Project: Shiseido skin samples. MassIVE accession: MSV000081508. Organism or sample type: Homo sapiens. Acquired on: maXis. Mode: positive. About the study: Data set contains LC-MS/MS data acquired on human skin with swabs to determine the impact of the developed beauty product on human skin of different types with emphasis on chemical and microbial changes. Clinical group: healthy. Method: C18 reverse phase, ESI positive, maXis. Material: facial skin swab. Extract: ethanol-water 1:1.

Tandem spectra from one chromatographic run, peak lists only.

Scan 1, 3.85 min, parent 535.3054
89.059 | 383 / 95.054 | 68 / 107.071 | 128 / 111.075 | 110 / 117.087 | 62 / 124.082 | 97 / 131.066 | 72 / 133.086 | 1000 / 164.103 | 93 / 175.093 | 99 / 177.112 | 494 / 178.116 | 113 / 221.140 | 224 / 265.156 | 68 / 283.174 | 194 / 327.196 | 93 / 533.269 | 72 / 533.645 | 63

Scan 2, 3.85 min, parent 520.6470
89.064 | 142 / 108.099 | 141 / 133.086 | 261 / 177.111 | 712 / 190.119 | 138 / 225.092 | 130 / 232.127 | 129 / 239.149 | 161 / 266.163 | 126 / 283.174 | 133 / 294.972 | 144 / 457.323 | 181 / 462.165 | 152 / 498.496 | 180 / 498.996 | 251 / 507.494 | 1000 / 514.220 | 176 / 518.352 | 176

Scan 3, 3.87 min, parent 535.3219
89.060 | 455 / 133.086 | 1000 / 146.091 | 252 / 164.112 | 181 / 174.074 | 114 / 176.097 | 129 / 177.113 | 610 / 206.154 | 114 / 221.137 | 207 / 262.912 | 110 / 265.170 | 133 / 283.173 | 164 / 291.183 | 116 / 297.055 | 118 / 327.195 | 168 / 341.871 | 118 / 361.985 | 134 / 526.995 | 148

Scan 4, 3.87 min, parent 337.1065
109.099 | 695 / 149.096 | 637 / 165.126 | 514 / 239.242 | 290 / 275.857 | 652 / 299.076 | 261 / 300.914 | 1000 / 318.948 | 420 / 319.983 | 333 / 320.883 | 688 / 335.187 | 906

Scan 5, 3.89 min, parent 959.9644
262.066 | 99 / 355.122 | 127 / 385.072 | 114 / 411.118 | 89 / 423.822 | 141 / 437.273 | 98 / 453.953 | 89 / 464.975 | 141 / 484.083 | 92 / 562.782 | 128 / 592.079 | 88 / 771.424 | 146 / 821.680 | 114 / 872.446 | 113 / 876.726 | 140 / 940.977 | 93 / 957.999 | 239 / 959.959 | 1000

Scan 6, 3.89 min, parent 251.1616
167.035 | 79 / 174.987 | 88 / 176.901 | 77 / 198.936 | 83 / 205.151 | 83 / 209.956 | 94 / 214.915 | 82 / 222.938 | 89 / 232.963 | 68 / 233.153 | 53 / 234.034 | 62 / 234.060 | 51 / 234.951 | 213 / 244.140 | 56 / 251.163 | 1000

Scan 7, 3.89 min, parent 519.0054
189.041 | 207 / 233.076 | 233 / 247.945 | 269 / 330.051 | 213 / 334.736 | 211 / 353.133 | 199 / 429.810 | 207 / 442.728 | 225 / 447.317 | 235 / 451.505 | 201 / 483.155 | 203 / 498.487 | 354 / 507.504 | 1000 / 508.844 | 215 / 510.766 | 295 / 511.062 | 199 / 516.277 | 217 / 516.526 | 277

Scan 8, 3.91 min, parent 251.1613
123.115 | 59 / 198.940 | 90 / 209.952 | 51 / 216.935 | 145 / 228.988 | 66 / 234.161 | 65 / 234.953 | 276 / 236.953 | 73 / 249.102 | 96 / 251.161 | 1000

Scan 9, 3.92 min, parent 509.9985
89.059 | 506 / 131.072 | 275 / 133.084 | 1000 / 177.109 | 283 / 178.118 | 134 / 189.166 | 195 / 229.921 | 189 / 262.872 | 173 / 357.985 | 198 / 360.389 | 138 / 371.229 | 151 / 374.455 | 163 / 395.477 | 154 / 491.259 | 147 / 493.944 | 148 / 498.492 | 203 / 507.500 | 519 / 508.002 | 170

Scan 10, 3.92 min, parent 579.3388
87.041 | 354 / 89.059 | 688 / 107.071 | 683 / 131.071 | 331 / 133.090 | 530 / 156.078 | 234 / 164.094 | 255 / 177.111 | 1000 / 199.129 | 475 / 265.163 | 357 / 283.175 | 534 / 327.201 | 307 / 381.727 | 277 / 483.916 | 232 / 530.661 | 331 / 531.029 | 246 / 533.036 | 244 / 577.510 | 286

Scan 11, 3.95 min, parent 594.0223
89.060 | 257 / 131.073 | 323 / 133.086 | 620 / 145.072 | 214 / 177.110 | 1000 / 183.029 | 192 / 371.234 | 209 / 385.140 | 214 / 419.066 | 209 / 452.866 | 290 / 457.833 | 214 / 490.121 | 202 / 502.290 | 190 / 505.857 | 349 / 559.274 | 226 / 573.097 | 299 / 581.292 | 280 / 591.341 | 240

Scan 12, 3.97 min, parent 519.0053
177.108 | 293 / 205.146 | 287 / 212.129 | 360 / 229.136 | 320 / 378.193 | 305 / 403.046 | 311 / 404.492 | 290 / 409.205 | 338 / 415.348 | 281 / 442.508 | 390 / 449.822 | 344 / 467.828 | 344 / 472.478 | 375 / 498.157 | 486 / 498.490 | 492 / 505.000 | 323 / 507.497 | 1000 / 507.611 | 314

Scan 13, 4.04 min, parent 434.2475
117.089 | 779 / 133.084 | 737 / 177.113 | 713 / 193.056 | 869 / 207.058 | 648 / 221.137 | 869 / 221.924 | 508 / 251.122 | 533 / 257.053 | 541 / 290.169 | 500 / 305.069 | 713 / 322.059 | 557 / 396.875 | 475 / 405.212 | 541 / 423.414 | 1000 / 426.757 | 574 / 431.373 | 615 / 431.762 | 869

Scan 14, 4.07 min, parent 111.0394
74.949 | 128 / 79.017 | 125 / 79.081 | 136 / 87.926 | 165 / 88.024 | 1000 / 91.027 | 143 / 100.036 | 311 / 100.058 | 23 / 108.957 | 82

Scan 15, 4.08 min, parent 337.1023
135.116 | 193 / 207.100 | 114 / 226.108 | 146 / 239.236 | 152 / 263.880 | 203 / 272.911 | 120 / 275.937 | 215 / 279.099 | 215 / 290.899 | 189 / 308.909 | 168 / 315.831 | 34 / 317.205 | 105 / 329.895 | 128 / 335.214 | 118 / 337.107 | 1000

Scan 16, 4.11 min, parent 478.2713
103.078 | 1000 / 133.090 | 837 / 204.119 | 442 / 263.134 | 407 / 276.851 | 391 / 288.894 | 357 / 302.865 | 411 / 392.176 | 438 / 434.844 | 484 / 446.748 | 453 / 447.539 | 465 / 449.237 | 395 / 451.259 | 403 / 453.723 | 682 / 469.386 | 527 / 475.768 | 422 / 476.308 | 647 / 478.277 | 872

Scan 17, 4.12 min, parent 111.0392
87.007 | 253 / 88.022 | 875 / 97.029 | 1000 / 99.016 | 494

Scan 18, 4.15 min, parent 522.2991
103.076 | 400 / 147.101 | 134 / 231.141 | 150 / 371.162 | 143 / 423.268 | 162 / 451.483 | 210 / 483.982 | 161 / 498.495 | 259 / 498.602 | 173 / 507.495 | 394 / 507.677 | 125 / 510.009 | 134 / 512.006 | 130 / 514.079 | 168 / 519.286 | 148 / 519.818 | 161 / 520.639 | 158 / 522.306 | 1000

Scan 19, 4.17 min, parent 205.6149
105.032 | 391 / 130.050 | 320 / 145.105 | 538 / 159.083 | 443 / 165.004 | 344 / 165.082 | 407 / 167.089 | 63 / 178.110 | 130 / 185.102 | 51 / 188.971 | 304 / 194.108 | 719 / 199.065 | 379 / 200.039 | 348 / 203.112 | 1000 / 204.111 | 364

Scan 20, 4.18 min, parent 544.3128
104.084 | 118 / 177.116 | 330 / 213.080 | 110 / 235.098 | 112 / 253.105 | 124 / 293.179 | 136 / 325.863 | 133 / 333.181 | 121 / 368.376 | 113 / 369.202 | 142 / 370.893 | 116 / 397.236 | 157 / 446.215 | 140 / 541.300 | 176 / 541.841 | 266 / 542.297 | 137 / 542.335 | 113 / 544.315 | 1000

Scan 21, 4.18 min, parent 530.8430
102.066 | 335 / 112.991 | 320 / 117.090 | 659 / 133.090 | 399 / 147.099 | 512 / 177.110 | 366 / 196.084 | 393 / 220.087 | 305 / 251.078 | 360 / 252.142 | 393 / 264.889 | 329 / 336.092 | 329 / 361.053 | 290 / 385.254 | 451 / 438.270 | 296 / 518.495 | 393 / 518.999 | 338 / 529.306 | 1000

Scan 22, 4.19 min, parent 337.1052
111.081 | 73 / 125.095 | 128 / 165.082 | 72 / 169.103 | 43 / 178.060 | 105 / 211.973 | 30 / 235.167 | 87 / 237.067 | 61 / 249.076 | 124 / 251.129 | 88 / 284.209 | 73 / 311.211 | 86 / 329.882 | 144 / 330.392 | 95 / 335.225 | 87 / 337.106 | 1000

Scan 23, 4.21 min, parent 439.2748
103.075 | 1000 / 117.090 | 221 / 147.100 | 789 / 157.125 | 215 / 161.120 | 223 / 162.101 | 229 / 165.109 | 272 / 191.020 | 217 / 191.139 | 227 / 221.148 | 278 / 223.152 | 264 / 251.082 | 267 / 270.143 | 237 / 279.187 | 264 / 290.183 | 231 / 355.234 | 274 / 359.206 | 219 / 434.234 | 217

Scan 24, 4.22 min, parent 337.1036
134.099 | 123 / 189.105 | 104 / 207.133 | 112 / 213.919 | 86 / 242.937 | 165 / 283.203 | 95 / 290.959 | 50 / 335.220 | 217 / 337.105 | 1000

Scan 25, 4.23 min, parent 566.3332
134.088 | 295 / 147.102 | 1000 / 177.108 | 413 / 216.119 | 359 / 219.080 | 359 / 325.940 | 355 / 331.881 | 317 / 351.184 | 340 / 391.748 | 409 / 412.325 | 397 / 417.009 | 308 / 439.359 | 359 / 469.835 | 295 / 547.799 | 514 / 555.841 | 333 / 563.270 | 349 / 563.835 | 311 / 564.364 | 530

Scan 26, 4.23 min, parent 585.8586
103.074 | 906 / 104.081 | 783 / 107.074 | 689 / 133.086 | 622 / 142.098 | 689 / 144.079 | 745 / 145.090 | 656 / 147.106 | 1000 / 178.117 | 678 / 191.129 | 728 / 273.118 | 678 / 351.863 | 722 / 389.214 | 628 / 444.544 | 572 / 466.204 | 645 / 502.850 | 622 / 540.978 | 633 / 576.367 | 572

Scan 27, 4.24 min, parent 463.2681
89.060 | 83 / 103.076 | 158 / 133.086 | 51 / 147.103 | 66 / 151.090 | 45 / 176.071 | 48 / 177.110 | 90 / 191.057 | 52 / 199.096 | 83 / 209.124 | 57 / 253.148 | 76 / 268.155 | 49 / 322.888 | 74 / 460.248 | 46 / 460.761 | 60 / 460.802 | 80 / 461.280 | 52 / 463.270 | 1000

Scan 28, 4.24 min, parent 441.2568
103.077 | 135 / 133.086 | 108 / 147.098 | 124 / 177.113 | 142 / 180.103 | 101 / 218.112 | 115 / 221.132 | 84 / 321.247 | 75 / 327.878 | 99 / 333.182 | 129 / 355.222 | 81 / 367.840 | 86 / 369.877 | 77 / 407.221 | 67 / 410.173 | 114 / 438.777 | 74 / 439.278 | 92 / 441.254 | 1000

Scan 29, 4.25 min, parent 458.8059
89.058 | 241 / 103.076 | 1000 / 117.092 | 389 / 131.101 | 168 / 133.088 | 459 / 145.100 | 274 / 147.105 | 308 / 177.112 | 559 / 184.996 | 166 / 194.909 | 164 / 203.060 | 160 / 209.128 | 333 / 215.131 | 218 / 230.931 | 162 / 265.224 | 169 / 297.178 | 160 / 394.846 | 204 / 416.041 | 157

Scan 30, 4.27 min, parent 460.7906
103.079 | 412 / 117.089 | 1000 / 119.095 | 289 / 133.083 | 588 / 147.112 | 283 / 149.117 | 381 / 205.167 | 311 / 235.150 | 368 / 307.865 | 289 / 312.214 | 314 / 359.860 | 271 / 370.881 | 318 / 379.922 | 277 / 391.181 | 352 / 406.928 | 349 / 409.232 | 352 / 412.255 | 274 / 414.844 | 271

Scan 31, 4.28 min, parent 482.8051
89.060 | 214 / 103.074 | 1000 / 117.089 | 248 / 133.085 | 246 / 147.100 | 917 / 161.122 | 180 / 175.137 | 178 / 177.112 | 332 / 191.129 | 497 / 246.141 | 224 / 268.158 | 174 / 269.968 | 154 / 286.145 | 221 / 290.147 | 167 / 311.208 | 157 / 345.186 | 219 / 352.887 | 160 / 480.295 | 174

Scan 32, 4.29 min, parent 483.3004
103.074 | 1000 / 117.089 | 498 / 133.085 | 546 / 135.078 | 216 / 147.103 | 793 / 161.119 | 375 / 175.138 | 219 / 195.127 | 327 / 202.117 | 428 / 213.144 | 212 / 235.158 | 351 / 236.168 | 310 / 295.032 | 274 / 331.060 | 224 / 399.867 | 272 / 454.224 | 255 / 458.924 | 341 / 464.870 | 382

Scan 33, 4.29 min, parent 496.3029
89.060 | 605 / 102.064 | 228 / 103.077 | 1000 / 131.111 | 222 / 133.084 | 592 / 147.100 | 693 / 177.112 | 198 / 211.119 | 208 / 272.795 | 245 / 283.185 | 180 / 297.194 | 230 / 311.882 | 177 / 341.994 | 197 / 389.853 | 204 / 397.825 | 189 / 398.886 | 210 / 429.339 | 217 / 459.782 | 204

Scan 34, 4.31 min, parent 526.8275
89.059 | 159 / 103.076 | 1000 / 117.090 | 208 / 133.088 | 119 / 147.102 | 382 / 173.127 | 120 / 177.112 | 410 / 178.115 | 146 / 252.954 | 118 / 317.218 | 123 / 359.215 | 189 / 360.126 | 124 / 374.868 | 115 / 446.477 | 165 / 459.179 | 139 / 477.257 | 114 / 509.307 | 119 / 524.362 | 125

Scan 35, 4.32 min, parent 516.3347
89.059 | 209 / 90.063 | 244 / 103.076 | 1000 / 104.075 | 260 / 117.094 | 230 / 133.085 | 387 / 147.102 | 731 / 148.107 | 127 / 177.115 | 925 / 180.108 | 126 / 191.126 | 204 / 290.969 | 165 / 327.210 | 134 / 328.206 | 122 / 336.342 | 136 / 443.354 | 134 / 471.422 | 167 / 499.148 | 136

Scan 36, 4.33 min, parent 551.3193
89.060 | 59 / 103.077 | 199 / 117.091 | 37 / 133.084 | 53 / 146.095 | 33 / 147.101 | 202 / 161.115 | 36 / 177.112 | 51 / 191.133 | 41 / 209.132 | 36 / 247.084 | 50 / 275.161 | 42 / 341.218 | 37 / 507.264 | 31 / 548.317 | 62 / 548.845 | 159 / 549.341 | 165 / 551.323 | 1000

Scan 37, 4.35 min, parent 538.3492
89.062 | 188 / 103.076 | 1000 / 117.093 | 444 / 131.108 | 286 / 133.087 | 816 / 147.100 | 929 / 175.096 | 181 / 177.114 | 217 / 179.124 | 186 / 180.104 | 181 / 184.116 | 222 / 191.128 | 229 / 204.989 | 232 / 268.160 | 215 / 350.975 | 215 / 445.159 | 293 / 507.503 | 301 / 536.340 | 268

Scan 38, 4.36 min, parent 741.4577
103.074 | 36 / 117.095 | 18 / 147.096 | 17 / 178.118 | 15 / 251.082 | 19 / 285.027 | 20 / 315.217 | 16 / 368.309 | 16 / 398.313 | 19 / 488.793 | 18 / 517.238 | 16 / 575.435 | 22 / 636.847 | 21 / 638.985 | 17 / 678.158 | 16 / 691.402 | 21 / 737.495 | 19 / 741.460 | 1000

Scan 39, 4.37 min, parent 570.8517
103.075 | 1000 / 133.086 | 511 / 147.100 | 341 / 155.097 | 189 / 161.123 | 314 / 177.114 | 570 / 191.136 | 336 / 222.116 | 245 / 228.146 | 223 / 261.038 | 184 / 261.149 | 184 / 274.894 | 193 / 288.207 | 218 / 312.036 | 182 / 459.313 | 238 / 560.745 | 202 / 568.365 | 339 / 570.858 | 948

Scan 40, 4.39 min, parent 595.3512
89.059 | 108 / 103.074 | 333 / 107.074 | 62 / 133.087 | 396 / 169.114 | 141 / 177.113 | 253 / 205.145 | 75 / 339.716 | 62 / 367.227 | 75 / 372.128 | 65 / 423.816 | 72 / 451.776 | 64 / 494.263 | 67 / 505.825 | 62 / 524.754 | 64 / 592.869 | 236 / 593.367 | 132 / 595.347 | 1000

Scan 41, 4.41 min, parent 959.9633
205.044 | 117 / 208.976 | 149 / 302.040 | 111 / 320.217 | 123 / 333.147 | 124 / 342.207 | 162 / 410.935 | 193 / 422.489 | 102 / 523.147 | 100 / 611.051 | 100 / 620.867 | 173 / 637.201 | 103 / 655.248 | 124 / 726.061 | 146 / 790.985 | 114 / 800.406 | 183 / 894.137 | 109 / 959.970 | 1000

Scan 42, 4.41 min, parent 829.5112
117.088 | 18 / 277.087 | 19 / 309.172 | 18 / 348.958 | 16 / 413.126 | 16 / 532.423 | 15 / 550.295 | 17 / 564.588 | 16 / 567.844 | 19 / 610.236 | 17 / 629.735 | 19 / 669.170 | 18 / 705.292 | 23 / 761.709 | 20 / 774.702 | 21 / 825.567 | 37 / 826.572 | 37 / 829.514 | 1000

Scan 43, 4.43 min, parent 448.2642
103.075 | 278 / 117.089 | 54 / 133.083 | 70 / 135.105 | 54 / 161.116 | 57 / 177.117 | 88 / 221.142 | 57 / 230.793 | 63 / 231.143 | 64 / 247.088 | 62 / 249.166 | 53 / 277.098 | 91 / 440.218 | 58 / 440.740 | 53 / 445.245 | 56 / 445.751 | 89 / 446.283 | 55 / 448.262 | 1000

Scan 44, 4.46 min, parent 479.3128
89.059 | 250 / 103.075 | 871 / 104.079 | 214 / 117.091 | 233 / 133.088 | 1000 / 147.101 | 683 / 161.116 | 182 / 177.111 | 300 / 191.130 | 260 / 205.141 | 142 / 209.132 | 157 / 215.141 | 169 / 221.145 | 142 / 251.084 | 142 / 283.173 | 160 / 363.198 | 166 / 477.286 | 160 / 477.780 | 327

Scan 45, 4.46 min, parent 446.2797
101.060 | 399 / 103.077 | 1000 / 151.052 | 439 / 182.127 | 585 / 203.095 | 364 / 207.053 | 419 / 221.133 | 458 / 224.133 | 514 / 230.928 | 399 / 246.147 | 376 / 291.120 | 340 / 300.874 | 348 / 323.024 | 450 / 327.056 | 332 / 330.888 | 415 / 357.305 | 411 / 394.691 | 344 / 437.914 | 340

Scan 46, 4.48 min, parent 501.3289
85.065 | 126 / 103.075 | 1000 / 117.092 | 456 / 129.090 | 163 / 133.086 | 344 / 147.102 | 406 / 161.120 | 148 / 177.112 | 403 / 178.117 | 104 / 191.128 | 93 / 224.133 | 130 / 261.150 | 94 / 266.168 | 147 / 341.218 | 148 / 434.154 | 105 / 485.281 | 119 / 496.808 | 100 / 499.303 | 131

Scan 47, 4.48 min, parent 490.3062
85.062 | 158 / 103.076 | 1000 / 117.091 | 500 / 131.068 | 151 / 131.105 | 163 / 133.082 | 381 / 147.100 | 435 / 177.112 | 609 / 188.086 | 184 / 191.124 | 162 / 205.143 | 179 / 239.139 | 327 / 263.094 | 149 / 325.224 | 157 / 327.199 | 190 / 360.204 | 138 / 431.509 | 144 / 436.132 | 155

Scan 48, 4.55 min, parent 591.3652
87.043 | 134 / 103.075 | 1000 / 117.092 | 430 / 131.112 | 201 / 133.085 | 552 / 147.099 | 369 / 162.113 | 114 / 177.114 | 272 / 191.124 | 196 / 191.148 | 152 / 202.112 | 122 / 205.145 | 374 / 221.144 | 236 / 235.152 | 156 / 246.144 | 117 / 249.170 | 147 / 553.326 | 170 / 589.317 | 124

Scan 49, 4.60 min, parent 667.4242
103.075 | 116 / 104.077 | 15 / 109.076 | 17 / 117.090 | 30 / 124.080 | 16 / 147.110 | 15 / 147.135 | 17 / 177.112 | 53 / 235.138 | 16 / 239.151 | 18 / 484.330 | 21 / 527.944 | 15 / 537.271 | 21 / 640.057 | 21 / 664.480 | 15 / 665.378 | 39 / 665.911 | 63 / 667.423 | 1000

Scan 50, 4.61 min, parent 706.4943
89.059 | 50 / 103.074 | 151 / 117.088 | 87 / 147.099 | 45 / 161.118 | 97 / 364.788 | 48 / 434.471 | 45 / 450.706 | 36 / 471.201 | 37 / 489.247 | 42 / 596.879 | 32 / 617.943 | 54 / 618.000 | 47 / 620.609 | 35 / 674.180 | 42 / 689.902 | 44 / 690.466 | 43 / 706.497 | 1000

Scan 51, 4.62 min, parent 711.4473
89.060 | 21 / 103.076 | 34 / 125.001 | 15 / 131.069 | 28 / 228.992 | 16 / 250.160 | 15 / 337.086 | 15 / 392.772 | 14 / 454.016 | 14 / 501.243 | 14 / 586.783 | 14 / 588.916 | 14 / 596.025 | 16 / 645.415 | 14 / 708.313 | 16 / 708.501 | 14 / 709.930 | 26 / 711.452 | 1000

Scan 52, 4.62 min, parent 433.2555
103.076 | 328 / 117.092 | 128 / 135.106 | 79 / 147.103 | 226 / 161.121 | 70 / 175.097 | 102 / 177.114 | 144 / 180.101 | 108 / 238.145 | 66 / 275.162 | 62 / 359.204 | 82 / 365.282 | 137 / 387.883 | 65 / 421.259 | 64 / 430.757 | 165 / 431.249 | 116 / 431.268 | 109 / 433.260 | 1000

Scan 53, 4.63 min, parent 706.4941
89.060 | 65 / 95.083 | 37 / 103.073 | 77 / 126.057 | 40 / 177.114 | 94 / 240.231 | 126 / 262.216 | 146 / 263.212 | 44 / 307.270 | 345 / 310.086 | 36 / 320.172 | 37 / 365.276 | 1000 / 366.282 | 235 / 381.246 | 59 / 399.257 | 41 / 484.303 | 39 / 533.914 | 37 / 706.495 | 254

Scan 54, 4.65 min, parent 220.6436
98.977 | 221 / 170.074 | 339 / 186.992 | 165 / 191.124 | 829 / 197.078 | 205 / 200.129 | 1000 / 201.155 | 349 / 208.017 | 200 / 209.141 | 856

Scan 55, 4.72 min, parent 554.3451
89.058 | 249 / 103.076 | 1000 / 117.092 | 401 / 133.084 | 226 / 145.119 | 148 / 147.099 | 279 / 158.093 | 141 / 161.119 | 360 / 175.125 | 145 / 177.110 | 421 / 209.135 | 208 / 223.142 | 155 / 267.184 | 124 / 297.203 | 124 / 453.907 | 123 / 529.596 | 135 / 551.329 | 124 / 552.301 | 273

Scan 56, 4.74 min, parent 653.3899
89.059 | 77 / 103.077 | 125 / 117.092 | 84 / 129.088 | 42 / 133.088 | 61 / 135.099 | 39 / 147.101 | 169 / 147.147 | 45 / 173.117 | 71 / 175.097 | 63 / 177.118 | 100 / 191.128 | 61 / 221.137 | 90 / 462.684 | 47 / 650.367 | 65 / 650.907 | 274 / 651.408 | 344 / 653.388 | 1000

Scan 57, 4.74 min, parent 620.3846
103.076 | 1000 / 117.088 | 618 / 129.085 | 264 / 133.086 | 586 / 147.104 | 659 / 161.120 | 740 / 177.112 | 332 / 191.128 | 397 / 194.142 | 303 / 209.139 | 274 / 235.162 | 334 / 266.203 | 257 / 402.267 | 272 / 490.924 | 291 / 508.472 | 272 / 548.366 | 289 / 618.604 | 257 / 620.389 | 457

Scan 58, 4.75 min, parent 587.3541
90.065 | 78 / 103.074 | 298 / 131.107 | 66 / 147.105 | 141 / 177.114 | 103 / 244.124 | 71 / 307.172 | 81 / 323.117 | 55 / 352.242 | 65 / 362.872 | 79 / 396.856 | 64 / 415.827 | 66 / 485.287 | 73 / 506.280 | 67 / 579.338 | 66 / 581.559 | 73 / 585.355 | 65 / 587.349 | 1000

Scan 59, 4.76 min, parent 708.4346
89.060 | 656 / 103.075 | 882 / 117.088 | 281 / 131.108 | 562 / 147.104 | 1000 / 161.094 | 362 / 177.110 | 391 / 191.135 | 333 / 195.113 | 268 / 215.086 | 270 / 237.142 | 281 / 367.229 | 276 / 368.861 | 302 / 381.243 | 276 / 449.321 | 318 / 523.313 | 273 / 706.403 | 370 / 706.897 | 457

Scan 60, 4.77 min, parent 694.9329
103.076 | 610 / 117.093 | 637 / 147.102 | 495 / 147.170 | 301 / 161.118 | 280 / 176.097 | 258 / 177.108 | 422 / 373.214 | 255 / 383.271 | 258 / 386.297 | 271 / 387.843 | 333 / 453.188 | 269 / 463.258 | 347 / 513.329 | 317 / 549.360 | 331 / 554.542 | 280 / 558.229 | 261 / 694.927 | 1000

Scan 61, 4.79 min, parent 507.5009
103.070 | 471 / 124.079 | 671 / 133.087 | 700 / 147.100 | 509 / 161.117 | 457 / 175.114 | 500 / 177.114 | 862 / 251.873 | 457 / 319.161 | 457 / 360.883 | 590 / 395.484 | 462 / 395.999 | 514 / 404.493 | 767 / 407.921 | 509 / 415.900 | 476 / 443.792 | 524 / 480.503 | 552 / 498.498 | 1000

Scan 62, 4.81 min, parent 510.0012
99.081 | 208 / 135.080 | 164 / 180.107 | 188 / 185.024 | 192 / 209.969 | 220 / 277.095 | 258 / 281.888 | 238 / 330.015 | 176 / 338.886 | 214 / 389.818 | 220 / 393.285 | 253 / 427.007 | 206 / 453.969 | 200 / 468.267 | 162 / 489.494 | 164 / 490.771 | 208 / 498.483 | 419 / 507.500 | 1000

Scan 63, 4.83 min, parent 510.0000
89.079 | 207 / 103.103 | 253 / 147.108 | 247 / 228.919 | 285 / 294.240 | 348 / 334.961 | 383 / 380.888 | 207 / 408.850 | 356 / 446.500 | 207 / 471.495 | 223 / 472.843 | 285 / 490.992 | 277 / 498.485 | 210 / 506.807 | 1000 / 507.356 | 380 / 507.484 | 473 / 507.819 | 556 / 508.311 | 338

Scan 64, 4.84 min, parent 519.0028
103.074 | 1000 / 105.080 | 207 / 118.096 | 242 / 147.100 | 295 / 161.121 | 289 / 191.124 | 207 / 223.158 | 213 / 227.120 | 209 / 294.238 | 323 / 395.474 | 218 / 433.193 | 224 / 451.487 | 205 / 498.491 | 394 / 504.208 | 266 / 507.503 | 476 / 507.994 | 240 / 508.508 | 228 / 519.008 | 226

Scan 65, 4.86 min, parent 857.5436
147.098 | 12 / 161.120 | 8 / 205.143 | 7 / 272.262 | 8 / 294.237 | 37 / 362.230 | 9 / 402.121 | 7 / 427.155 | 8 / 565.353 | 9 / 570.690 | 10 / 676.395 | 8 / 707.291 | 8 / 712.785 | 11 / 772.079 | 12 / 853.590 | 16 / 854.589 | 39 / 855.592 | 8 / 857.544 | 1000

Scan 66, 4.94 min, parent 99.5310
88.023 | 1000 / 91.025 | 456 / 97.030 | 371

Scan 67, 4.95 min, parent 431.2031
103.076 | 417 / 107.084 | 218 / 117.092 | 221 / 133.063 | 1000 / 147.101 | 238 / 178.116 | 166 / 207.137 | 175 / 291.105 | 172 / 297.134 | 880 / 298.281 | 271 / 353.270 | 162 / 357.206 | 210 / 367.913 | 186 / 377.859 | 179 / 382.318 | 179 / 414.363 | 227 / 425.323 | 201 / 428.310 | 159

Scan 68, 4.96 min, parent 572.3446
103.074 | 139 / 133.085 | 469 / 134.093 | 170 / 147.098 | 390 / 161.118 | 375 / 197.129 | 160 / 224.895 | 157 / 225.004 | 209 / 232.105 | 148 / 267.187 | 178 / 277.093 | 157 / 279.182 | 178 / 392.214 | 179 / 457.312 | 154 / 532.871 | 200 / 569.320 | 173 / 570.362 | 182 / 572.341 | 1000

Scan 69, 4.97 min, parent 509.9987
95.010 | 239 / 103.078 | 278 / 136.081 | 299 / 146.090 | 417 / 149.096 | 341 / 161.115 | 305 / 176.081 | 393 / 177.108 | 495 / 312.153 | 372 / 321.125 | 248 / 337.936 | 260 / 349.985 | 242 / 395.477 | 251 / 451.495 | 544 / 498.494 | 453 / 506.790 | 254 / 507.304 | 825 / 507.488 | 1000

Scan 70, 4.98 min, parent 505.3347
103.079 | 455 / 133.063 | 278 / 133.087 | 601 / 147.103 | 402 / 173.122 | 331 / 177.016 | 355 / 177.110 | 496 / 186.934 | 287 / 264.098 | 311 / 318.193 | 284 / 330.385 | 333 / 359.869 | 289 / 368.863 | 333 / 407.851 | 270 / 409.883 | 275 / 432.812 | 278 / 470.154 | 251 / 505.338 | 1000

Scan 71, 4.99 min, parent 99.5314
78.993 | 570 / 88.022 | 1000 / 97.026 | 753

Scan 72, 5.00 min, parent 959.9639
133.086 | 97 / 168.102 | 106 / 175.094 | 88 / 177.118 | 98 / 189.091 | 92 / 283.165 | 94 / 357.146 | 121 / 443.270 | 97 / 571.674 | 127 / 636.191 | 91 / 651.664 | 146 / 737.748 | 87 / 783.007 | 86 / 789.067 | 106 / 883.948 | 107 / 914.955 | 121 / 957.247 | 132 / 959.969 | 1000

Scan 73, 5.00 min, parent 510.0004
99.087 | 291 / 231.061 | 265 / 239.112 | 241 / 246.144 | 285 / 250.915 | 297 / 259.947 | 318 / 326.199 | 291 / 341.934 | 294 / 448.309 | 350 / 460.513 | 388 / 464.816 | 323 / 489.494 | 294 / 498.495 | 618 / 498.986 | 259 / 500.177 | 282 / 507.278 | 418 / 507.503 | 1000 / 507.994 | 256

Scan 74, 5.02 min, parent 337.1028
136.050 | 92 / 220.137 | 110 / 227.133 | 88 / 238.253 | 64 / 242.154 | 110 / 259.078 | 91 / 278.233 | 75 / 284.907 | 212 / 291.905 | 116 / 294.904 | 161 / 305.094 | 139 / 311.068 | 171 / 316.296 | 119 / 320.138 | 82 / 320.261 | 130 / 325.128 | 105 / 335.211 | 209 / 337.105 | 1000
